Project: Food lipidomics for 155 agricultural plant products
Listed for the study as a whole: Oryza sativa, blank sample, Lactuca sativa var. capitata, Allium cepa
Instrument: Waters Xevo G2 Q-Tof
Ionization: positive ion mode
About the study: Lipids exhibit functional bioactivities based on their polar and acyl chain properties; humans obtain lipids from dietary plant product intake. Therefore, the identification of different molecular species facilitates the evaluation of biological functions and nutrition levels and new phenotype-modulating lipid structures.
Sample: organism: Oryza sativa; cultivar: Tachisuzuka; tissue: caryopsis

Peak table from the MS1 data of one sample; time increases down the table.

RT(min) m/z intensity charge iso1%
10.05 923.815 7.8e2 - -
10.05 255.156 5.9e2 - -
10.07 279.161 1.6e3 - -
10.07 227.118 9.1e2 - -
10.08 882.854 7.4e2 - -
10.09 371.323 6.8e2 - -
10.09 193.150 6.5e2 - -
10.10 169.087 1.3e3 - -
10.10 444.401 1.1e3 - -
10.10 413.267 7.6e2 - -
10.12 876.798 1.1e3 - -
10.13 928.775 1.3e3 - -
10.13 920.885 1.0e3 - -
10.13 449.336 7.7e2 - -
10.13 1024.931 7.4e2 - -
10.13 977.881 6.1e2 - -
10.14 874.787 1.9e3 - -
10.14 1023.914 1.3e3 - -
10.14 898.779 1.1e3 - -
10.14 876.813 1.0e3 1 81
10.14 900.805 1.0e3 - -
10.14 875.778 9.4e2 - -
10.14 914.816 6.4e2 - -
10.14 899.794 6.2e2 - -
10.16 1022.924 9.7e2 - -
10.16 217.106 6.2e2 - -
10.18 976.905 1.0e3 1 94
10.18 309.229 6.5e2 - -
10.20 211.130 9.8e2 - -
10.20 921.842 8.8e2 1 78
10.21 976.858 1.3e3 - -
10.22 698.672 8.5e2 - -
10.22 183.102 6.6e2 - -
10.24 988.877 9.1e2 - -
10.25 1048.950 1.6e3 1 64
10.25 1003.901 1.5e3 1 67
10.25 1002.917 1.4e3 - -
10.25 955.796 9.8e2 - -
10.25 226.183 6.7e2 - -
10.26 397.380 1.8e3 - -
10.26 399.341 1.2e3 - -
10.26 876.780 7.6e2 - -
10.26 903.823 7.0e2 - -
10.26 477.374 6.1e2 - -
10.27 939.833 1.6e3 - -
10.27 338.342 6.8e2 - -
10.27 444.405 6.1e2 - -
10.27 963.815 6.0e2 - -
10.28 427.383 1.5e3 - -
10.28 1002.902 1.4e3 - -
10.28 193.145 1.0e3 - -
10.28 1003.923 7.9e2 - -
10.28 195.123 7.2e2 - -
10.28 1063.954 6.5e2 - -
10.30 975.910 1.7e3 - -
10.31 309.232 6.8e2 - -
10.33 279.159 1.8e3 - -
10.33 190.960 1.2e3 - -
10.33 902.822 7.6e2 - -
10.35 1001.905 1.3e3 - -
10.35 1030.920 8.4e2 - -
10.35 874.777 7.3e2 - -
10.35 894.850 6.0e2 - -
10.36 972.900 1.7e3 - -
10.37 251.187 1.7e3 - -
10.37 399.350 1.0e3 - -
10.37 965.857 7.2e2 - -
10.37 1029.922 6.7e2 - -
10.37 965.816 6.4e2 - -
10.37 185.119 6.0e2 - -
10.39 920.875 1.7e3 - -
10.39 987.916 1.0e3 - -
10.40 987.885 8.0e2 - -
10.41 371.316 8.8e2 - -
10.41 900.790 7.1e2 1 48
10.41 157.088 6.9e2 - -
10.41 207.160 6.7e2 - -
10.41 902.806 7.6e2 - -
10.41 123.081 7.6e2 - -
10.43 157.083 7.3e2 - -
10.43 1011.925 6.6e2 - -
10.44 902.833 8.0e2 - -
10.44 1000.934 7.5e2 - -
10.45 190.957 1.2e3 - -
10.45 874.789 7.4e2 - -
10.45 876.777 5.9e2 - -
10.46 1055.953 1.4e3 - -
10.46 1014.946 8.5e2 - -
10.46 992.863 8.2e2 - -
10.46 1060.004 8.1e2 - -
10.46 309.229 6.3e2 - -
10.47 1055.917 1.3e3 - -
10.47 1054.930 1.2e3 - -
10.47 195.130 6.9e2 - -
10.47 1028.918 6.4e2 - -
10.47 195.118 6.3e2 - -
10.48 1100.977 1.2e3 1 64
10.48 796.743 9.7e2 - -
10.48 1056.934 7.8e2 1 35
10.48 269.259 7.4e2 - -
10.50 991.857 1.5e3 - -
10.50 960.870 1.2e3 - -
10.50 1058.975 1.1e3 - -
10.51 169.085 1.2e3 - -
10.53 1055.935 1.7e3 - -
10.53 900.802 7.6e2 - -
10.53 279.092 6.6e2 - -
10.53 279.159 1.7e3 - -
10.53 991.847 1.2e3 - -
10.53 948.898 1.0e3 - -
10.53 163.134 8.7e2 - -
10.53 478.368 7.2e2 - -
10.53 898.769 7.2e2 - -
10.54 998.923 9.1e2 - -
10.55 227.128 8.1e2 - -
10.55 413.260 6.0e2 - -
10.56 111.094 6.7e2 - -
10.57 190.959 1.3e3 - -
10.57 420.320 1.3e3 - -
10.57 998.903 1.1e3 - -
10.57 183.102 8.8e2 - -
10.57 207.165 7.5e2 - -
10.58 908.861 1.9e3 1 76
10.58 420.317 1.3e3 - -
10.58 193.148 7.5e2 - -
10.58 201.113 6.2e2 - -
10.58 875.789 6.1e2 - -
10.60 824.758 7.3e2 - -
10.60 908.831 1.0e3 - -
10.60 876.802 7.5e2 - -
10.60 295.198 6.8e2 - -
10.60 229.147 6.0e2 - -
10.60 171.150 1.3e3 1 12
10.60 450.345 1.1e3 - -
10.60 167.033 6.1e2 - -
10.60 874.768 6.0e2 - -
10.62 205.081 8.2e2 - -
10.62 949.900 6.4e2 - -
10.63 956.819 9.0e2 - -
10.63 151.100 8.3e2 - -
10.63 255.125 6.0e2 - -
10.65 940.858 8.5e2 - -
10.65 963.925 8.4e2 - -
10.65 167.110 7.9e2 - -
10.65 900.790 7.1e2 - -
10.66 1011.928 1.8e3 - -
10.66 955.807 1.3e3 - -
10.66 937.882 1.3e3 - -
10.68 227.128 1.0e3 - -
10.68 245.141 8.6e2 - -
10.68 874.783 6.5e2 - -
10.68 948.884 6.4e2 - -
10.69 977.921 9.8e2 - -
10.69 318.186 6.7e2 - -
10.74 990.931 7.0e2 - -
10.74 102.092 6.0e2 - -
10.75 151.097 8.2e2 - -
10.75 1078.988 7.3e2 - -
10.75 902.821 6.9e2 - -
10.75 1019.838 6.6e2 - -
10.76 399.344 9.5e2 - -
10.76 171.143 6.1e2 - -
10.78 420.320 1.4e3 - -
10.78 1076.974 1.1e3 1 88
10.78 983.827 7.2e2 - -
10.78 309.231 6.2e2 - -
10.78 207.162 6.0e2 - -
10.79 1030.939 1.2e3 - -
10.79 449.333 9.4e2 - -
10.81 427.374 1.6e3 - -
10.81 874.784 6.1e2 - -
10.82 213.151 7.9e2 - -
10.82 477.365 7.5e2 - -
10.84 1000.919 1.7e3 - -
10.84 1029.919 9.5e2 - -
10.84 1102.985 8.7e2 - -
10.84 1016.939 8.5e2 - -
10.84 898.786 8.5e2 - -
10.84 874.769 7.9e2 - -
10.84 371.316 7.9e2 - -
10.84 922.872 6.0e2 - -
10.85 199.167 6.9e2 - -
10.87 1014.947 1.3e3 - -
10.88 990.921 1.1e3 - -
10.88 1029.960 8.2e2 - -
10.88 1058.940 7.7e2 - -
10.88 209.122 6.3e2 - -
10.90 169.123 8.7e2 - -
10.91 103.117 8.0e2 - -
10.92 872.750 8.3e2 - -
10.93 193.147 8.4e2 - -
10.93 229.203 6.1e2 - -
10.94 251.183 1.8e3 - -
10.94 950.906 9.7e2 - -
10.95 444.402 8.1e2 - -
10.96 269.133 9.7e2 - -
10.96 227.131 9.0e2 - -
10.96 309.230 7.8e2 - -
10.96 1039.963 7.0e2 - -
10.96 1027.951 7.7e2 - -
10.97 399.347 1.2e3 - -
10.97 195.125 8.1e2 - -
10.97 183.108 6.1e2 - -
10.98 1038.942 9.7e2 1 37
11.00 1017.889 1.7e3 1 70
11.00 169.089 8.6e2 - -
11.00 111.083 7.8e2 - -
11.00 1055.966 7.4e2 - -
11.00 171.105 6.9e2 - -
11.01 1033.859 1.4e3 1 58
11.01 1026.946 8.6e2 - -
11.01 900.787 8.3e2 - -
11.01 1034.833 7.9e2 - -
11.02 171.151 9.6e2 - -
11.03 976.916 1.7e3 - -
11.03 1015.925 1.4e3 - -
11.04 139.049 7.1e2 - -
11.06 1016.929 8.0e2 - -
11.06 193.145 1.1e3 - -
11.07 1027.917 9.3e2 - -
11.07 1042.971 6.7e2 - -
11.07 420.318 1.4e3 - -
11.07 1041.953 6.2e2 - -
11.08 167.070 7.8e2 - -
11.08 211.134 7.1e2 - -
11.08 874.781 6.4e2 1 67
11.09 444.401 8.5e2 - -
11.09 213.114 6.4e2 - -
11.09 255.161 6.2e2 - -
11.09 169.087 1.1e3 - -
11.10 979.859 6.6e2 - -
11.11 900.800 7.3e2 - -
11.11 371.315 1.2e3 - -
11.11 274.162 7.9e2 - -
11.12 980.885 8.3e2 - -
11.12 964.936 7.6e2 - -
11.12 427.378 1.9e3 1 36
11.12 183.101 9.3e2 - -
11.12 327.075 6.4e2 - -
11.12 251.187 1.8e3 - -
11.12 211.127 6.8e2 - -
11.13 190.958 1.5e3 - -
11.13 205.085 8.3e2 - -
11.13 195.128 7.9e2 - -
11.13 267.162 6.4e2 - -
11.13 444.411 9.1e2 - -
11.13 1042.943 7.4e2 - -
11.13 229.141 6.9e2 - -
11.14 399.343 8.8e2 - -
11.14 211.135 8.6e2 - -
11.14 1002.922 1.7e3 - -
11.14 937.892 1.2e3 - -
11.14 969.855 8.1e2 - -
11.14 151.094 7.5e2 - -
11.14 444.407 7.2e2 - -
11.14 1128.067 7.0e2 - -
11.15 129.103 1.3e3 - -
11.16 965.899 1.2e3 - -
11.16 900.820 7.8e2 - -
11.16 876.798 7.7e2 - -
11.17 983.837 9.1e2 1 52
11.18 416.374 8.0e2 - -
11.19 983.847 1.1e3 - -
11.21 1004.954 1.7e3 - -
11.21 1032.968 8.5e2 - -
11.23 188.959 1.5e3 - -
11.24 227.132 7.3e2 - -
11.24 205.089 7.1e2 - -
11.26 1031.959 1.3e3 - -
11.26 1059.960 7.3e2 - -
11.27 991.952 1.4e3 - -
11.27 1011.829 9.8e2 - -
11.27 128.107 6.2e2 - -
11.28 399.349 1.3e3 - -
11.28 1105.005 8.4e2 - -
11.29 1009.854 1.5e3 1 95
11.29 197.117 6.8e2 - -
11.29 195.105 6.6e2 - -
11.30 195.124 6.8e2 - -
11.30 163.131 6.2e2 - -
11.31 157.088 8.2e2 - -
11.32 193.146 1.4e3 - -
11.32 171.154 9.3e2 - -
11.32 164.959 7.6e2 - -
11.34 903.823 7.1e2 1 29
11.34 201.114 6.1e2 - -
11.35 449.335 1.5e3 - -
11.38 371.316 1.2e3 - -
11.40 199.095 6.1e2 - -
11.41 1055.969 1.4e3 - -
11.42 1019.899 1.3e3 1 88
11.42 227.126 1.1e3 - -
11.43 185.114 6.4e2 - -
11.44 1017.954 1.4e3 - -
11.44 1035.881 9.6e2 1 65
11.44 444.401 8.1e2 - -
11.45 1030.941 7.3e2 - -
11.46 1055.954 1.2e3 1 77
11.46 183.100 6.8e2 - -
11.47 205.087 8.5e2 - -
11.48 211.134 8.3e2 - -
11.48 399.345 1.4e3 - -
11.48 227.129 1.1e3 - -
11.48 139.045 9.7e2 - -
11.48 1056.990 8.7e2 - -
11.49 976.925 1.8e3 - -
11.49 413.259 1.0e3 - -
11.49 371.316 6.5e2 - -
11.49 171.149 1.3e3 - -
11.49 237.152 6.9e2 - -
11.49 101.057 6.2e2 - -
11.50 420.318 1.7e3 - -
11.50 977.930 1.5e3 - -
11.50 267.142 8.3e2 - -
11.50 898.801 6.4e2 - -
11.50 169.087 1.1e3 - -
11.50 205.084 1.1e3 - -
11.50 151.096 8.5e2 - -
11.50 155.108 6.1e2 - -
11.51 1067.969 6.0e2 - -
11.51 1016.965 6.8e2 - -
11.51 114.092 6.6e2 - -
11.51 1041.974 6.6e2 - -
11.52 151.099 9.7e2 - -
11.53 1004.936 7.1e2 - -
11.53 195.120 1.2e3 - -
11.53 171.138 6.0e2 - -
11.54 193.146 9.3e2 - -
11.55 251.182 1.7e3 - -
11.55 371.306 9.7e2 - -
11.55 413.267 7.8e2 - -
11.55 393.282 6.6e2 - -
11.55 444.407 8.2e2 - -
11.55 185.120 7.0e2 - -
11.55 1043.948 6.4e2 - -
11.56 213.112 6.5e2 - -
11.56 1004.960 1.1e3 - -
11.56 193.143 9.6e2 - -
11.56 384.350 7.9e2 - -
11.56 195.125 7.2e2 - -
11.56 255.159 6.3e2 - -
11.57 207.157 9.2e2 - -
11.57 309.225 6.9e2 - -
11.57 875.779 6.7e2 - -
11.57 227.127 8.1e2 - -
11.57 328.258 6.3e2 - -
11.58 183.103 9.7e2 - -
11.58 1003.945 1.6e3 - -
11.59 190.958 1.2e3 - -
11.60 1042.976 1.0e3 - -
11.60 185.119 8.0e2 - -
11.60 171.103 6.4e2 - -
11.60 420.314 9.9e2 - -
11.60 199.168 6.2e2 - -
11.60 229.102 6.0e2 - -
11.61 371.314 1.2e3 - -
11.61 269.137 6.7e2 - -
11.62 444.400 1.1e3 - -
11.62 151.096 1.1e3 - -
11.63 188.965 7.8e2 - -
11.63 115.073 7.3e2 - -
11.63 902.813 6.1e2 - -
11.63 171.149 1.2e3 - -
11.63 478.369 7.3e2 - -
11.63 190.960 1.0e3 - -
11.63 262.049 6.6e2 - -
11.64 371.307 1.3e3 - -
11.64 449.342 8.6e2 - -
11.64 227.129 1.4e3 - -
11.64 151.100 8.8e2 - -
11.65 1003.932 1.1e3 - -
11.65 237.172 8.3e2 - -
11.65 1042.949 6.9e2 - -
11.65 449.334 6.3e2 - -
11.65 129.102 1.6e3 - -
11.65 183.102 8.2e2 - -
11.65 164.957 6.8e2 - -
11.66 399.348 1.4e3 - -
11.66 428.379 7.4e2 - -
11.66 169.088 1.2e3 - -
11.66 185.076 7.9e2 - -
11.66 157.090 6.3e2 - -
11.67 195.141 7.4e2 - -
11.67 346.273 6.0e2 - -
11.67 226.181 7.0e2 - -
11.67 898.758 6.0e2 - -
11.67 199.171 6.2e2 - -
11.68 251.186 1.5e3 - -
11.68 114.095 1.1e3 - -
11.68 195.129 9.7e2 - -
11.68 876.795 9.3e2 - -
11.69 157.085 6.6e2 - -
11.69 1002.952 6.2e2 - -
11.69 251.182 1.6e3 - -
11.69 193.146 1.4e3 - -
11.69 151.097 1.1e3 - -
11.70 155.101 8.2e2 - -
11.71 213.109 6.3e2 - -
11.71 101.060 8.2e2 - -
11.71 179.107 6.5e2 - -
